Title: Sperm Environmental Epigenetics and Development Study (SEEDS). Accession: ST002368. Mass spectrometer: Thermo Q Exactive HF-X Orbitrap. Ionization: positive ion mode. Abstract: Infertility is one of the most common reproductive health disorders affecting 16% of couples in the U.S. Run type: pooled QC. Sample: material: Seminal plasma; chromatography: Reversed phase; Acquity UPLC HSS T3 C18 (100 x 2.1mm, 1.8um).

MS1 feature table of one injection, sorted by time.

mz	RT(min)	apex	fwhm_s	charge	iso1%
203.9717	2.05	1.3e6	6	-	-
221.9822	2.05	1.1e6	6	-	-
124.0376	2.05	8.6e5	35	-	-
179.0228	2.05	8.3e5	28	-	-
266.6398	2.07	1.3e7	7	2	23
84.9598	2.07	9.5e6	10	-	-
140.0684	2.07	3.0e6	14	-	-
257.6346	2.07	2.7e6	7	2	24
329.1453	2.07	1.4e6	10	-	-
108.0422	2.07	1.1e6	7	-	-
86.0601	2.10	2.4e6	7	-	-
415.9430	2.10	1.6e6	9	-	-
102.9703	2.12	1.8e7	76	-	-
120.9809	2.12	1.2e7	9	-	-
136.9533	2.12	1.1e7	34	1	2
91.0391	2.12	5.4e6	20	-	-
85.0285	2.12	5.2e6	10	1	8
372.9443	2.12	4.7e6	8	2	30
90.9478	2.12	4.4e6	42	-	-
98.9843	2.12	4.1e6	45	-	-
373.1950	2.12	3.8e6	8	-	-
144.9976	2.12	2.7e6	62	-	-
167.9717	2.12	2.4e6	44	-	-
415.6922	2.12	2.4e6	7	2	34
130.9654	2.12	1.6e6	83	-	-
129.0184	2.12	1.6e6	42	-	-
108.9584	2.12	1.6e6	35	-	-
135.9455	2.12	1.3e6	28	-	-
123.9456	2.12	1.1e6	35	-	-
130.9819	2.12	1.1e6	18	-	-
97.0077	2.12	9.1e5	33	-	-
125.9612	2.12	8.9e5	37	-	-
186.1490	2.12	8.4e5	10	-	-
496.9237	2.12	8.1e5	9	3	80
223.0637	2.15	2.0e7	14	-	-
193.0682	2.15	1.7e7	6	-	-
73.0649	2.15	1.4e7	58	-	-
150.9690	2.15	1.2e7	19	-	-
118.9428	2.15	8.0e6	34	-	-
149.9612	2.15	7.8e6	45	-	-
238.0935	2.15	7.1e6	5	-	-
87.0805	2.15	4.3e6	95	-	-
294.1546	2.15	4.1e6	11	1	13
240.1206	2.15	3.4e6	8	-	-
148.9759	2.15	3.0e6	64	-	-
101.0962	2.15	2.7e6	77	-	-
164.9482	2.15	2.0e6	34	-	-
177.9562	2.15	2.0e6	35	-	-
276.1441	2.15	1.5e6	11	-	-
138.0550	2.15	1.4e6	8	-	-
316.4979	2.15	1.3e6	6	-	-
102.1152	2.15	1.1e6	65	-	-
227.9384	2.15	1.0e6	64	-	-
174.9915	2.15	9.3e5	27	-	-
146.9377	2.15	8.7e5	34	-	-
161.9729	2.15	8.3e5	52	-	-
172.9925	2.17	2.3e6	39	-	-
159.0653	2.17	2.0e6	6	-	-
144.1021	2.17	1.8e6	9	-	-
185.0422	2.17	1.4e6	18	-	-
219.1359	2.17	1.1e6	6	-	-
127.0391	2.20	3.2e6	64	-	-
129.0660	2.20	2.6e6	6	-	-
143.0340	2.20	2.4e6	67	-	-
360.2003	2.20	1.7e6	6	-	-
157.0473	2.20	1.6e6	6	-	-
115.0391	2.20	1.2e6	30	-	-
351.1499	2.20	8.9e5	6	-	-
163.0602	2.20	8.7e5	97	-	-
394.7024	2.22	1.1e7	8	2	38
394.9531	2.22	9.5e6	8	-	-
661.3159	2.22	6.0e6	6	1	26
350.1346	2.22	5.8e6	6	2	27
233.7590	2.22	4.3e6	6	3	29
342.1522	2.22	2.7e6	6	-	-
358.1209	2.22	2.7e6	8	2	28
525.9346	2.22	2.5e6	8	3	87
357.6169	2.22	2.1e6	8	1	36
82.7887	2.22	1.8e6	6	-	-
322.1560	2.22	1.3e6	6	-	-
395.4546	2.22	1.2e6	8	-	-
390.1983	2.22	1.2e6	11	-	-
239.0831	2.22	1.0e6	6	-	-
82.7895	2.22	9.6e5	6	-	-
343.1403	2.22	9.4e5	6	-	-
346.1720	2.22	8.3e5	8	-	-
189.0072	2.27	6.6e6	6	-	-
204.9795	2.27	5.1e6	6	-	-
127.0368	2.27	3.3e6	6	-	-
207.0177	2.27	2.8e6	6	-	-
545.7318	2.30	1.8e7	5	2	51
120.9810	2.30	1.1e7	8	-	-
387.1511	2.30	4.2e6	8	-	-
201.0871	2.30	2.7e6	6	-	-
376.8054	2.30	1.6e6	8	-	-
409.1331	2.30	1.4e6	6	-	-
223.0689	2.30	9.0e5	6	-	-
130.9820	2.30	8.6e5	27	-	-
131.1180	2.30	8.5e5	358	-	-
239.1027	2.33	9.8e6	5	-	-
276.1442	2.35	8.6e6	6	1	11
444.2122	2.35	1.3e6	8	-	-
150.9690	2.38	1.3e7	12	-	-
120.9809	2.38	1.1e7	7	-	-
546.2529	2.38	9.3e6	6	3	82
256.7576	2.38	4.5e6	8	3	25
410.6930	2.38	4.1e6	5	-	-
376.6503	2.38	2.4e6	8	2	28
730.3123	2.38	1.5e6	8	1	26
384.6328	2.38	1.1e6	8	2	38
132.9584	2.40	1.2e7	24	-	-
230.1136	2.40	9.1e6	6	-	-
265.1183	2.40	1.6e6	6	-	-
178.9638	2.40	1.4e6	106	-	-
515.9066	2.42	2.7e7	4	3	75
418.1932	2.42	2.0e7	6	1	17
387.9335	2.42	1.0e7	4	-	-
397.1717	2.42	8.9e6	4	-	-
276.7730	2.42	8.4e6	6	3	28
386.6772	2.42	7.5e6	6	-	-
309.9465	2.42	6.5e6	4	-	-
406.6735	2.42	6.2e6	4	-	-
261.4295	2.42	3.9e6	9	3	26
744.3280	2.42	3.1e6	6	1	32
383.6581	2.42	3.0e6	9	2	31
228.5738	2.42	2.4e6	6	-	-
191.9721	2.42	1.6e6	206	-	-
234.1337	2.42	1.4e6	10	-	-
399.6268	2.42	1.1e6	9	-	-
391.6406	2.42	9.9e5	9	-	-
381.1567	2.45	9.3e6	6	2	37
479.5618	2.45	7.9e6	4	-	-
392.1478	2.45	3.5e6	6	-	-
400.1300	2.45	2.0e6	6	-	-
349.6406	2.45	9.4e5	6	-	-
377.6710	2.45	9.0e5	6	-	-
359.9229	2.47	2.5e7	4	-	-
406.7133	2.47	2.1e6	4	2	44
338.1689	2.47	1.7e6	6	-	-
280.4876	2.50	8.9e6	4	-	-
115.0390	2.50	1.1e6	10	-	-
118.1227	2.52	1.7e7	80	-	-
252.6137	2.52	1.2e7	4	-	-
86.0600	2.52	1.2e7	6	-	-
120.9809	2.52	1.0e7	16	-	-
134.1177	2.52	9.4e6	59	-	-
364.1564	2.52	5.5e6	4	-	-
140.0683	2.52	3.9e6	14	-	-
176.9846	2.52	1.5e6	141	-	-
111.0234	2.52	1.5e6	84	-	-
128.0708	2.55	4.1e6	79	-	-
260.1492	2.57	5.2e6	8	-	-
252.1084	2.57	2.9e6	6	-	-
175.0479	2.60	1.6e7	8	1	8
154.0499	2.60	3.9e6	7	-	-
187.1078	2.60	3.0e6	4	-	-
136.0619	2.62	2.3e7	4	-	-
322.1559	2.62	1.8e7	4	-	-
153.0659	2.62	1.3e7	7	-	-
294.1546	2.62	8.1e6	11	1	11
661.3157	2.62	7.5e6	4	1	25
276.1441	2.62	5.8e6	11	1	12
350.8138	2.62	4.8e6	7	3	52
304.1458	2.62	1.7e6	7	-	-
132.1020	2.64	2.7e7	5	-	-
308.6378	2.64	6.7e6	7	2	24
173.0786	2.64	2.6e6	7	-	-
366.1514	2.64	1.5e6	5	-	-
198.1126	2.64	1.1e6	5	-	-
234.1337	2.64	8.2e5	7	-	-
132.9584	2.66	1.4e7	17	-	-
154.0693	2.66	8.8e6	4	-	-
378.1722	2.66	2.9e6	5	-	-
359.9179	2.66	2.3e6	4	-	-
132.1020	2.68	2.3e7	5	-	-
295.7802	2.71	1.7e7	4	-	-
365.6593	2.71	5.0e6	5	-	-
276.7730	2.71	2.6e6	7	-	-
366.1611	2.71	1.0e6	5	-	-
296.1528	2.73	1.5e7	4	-	-
366.6798	2.73	3.1e6	8	2	27
410.1870	2.73	3.1e6	4	-	-
327.1663	2.73	1.6e6	4	-	-
445.4600	2.73	9.6e5	7	-	-
361.1717	2.75	1.4e7	4	-	-
346.4337	2.75	1.3e7	4	-	-
206.0424	2.75	1.1e7	6	-	-
166.0500	2.75	9.6e6	6	-	-
153.0538	2.75	3.5e6	4	-	-
148.0394	2.75	2.6e6	7	-	-
182.0813	2.75	2.0e6	16	-	-
106.0494	2.75	1.4e6	18	-	-
163.9767	2.78	1.5e7	51	-	-
120.9809	2.78	8.3e6	36	-	-
437.5374	2.78	4.8e6	5	-	-
386.6772	2.78	4.2e6	7	-	-
790.3587	2.78	3.9e6	7	-	-
406.6735	2.78	3.8e6	10	2	39
414.6561	2.78	3.2e6	8	-	-
264.1441	2.78	2.3e6	10	-	-
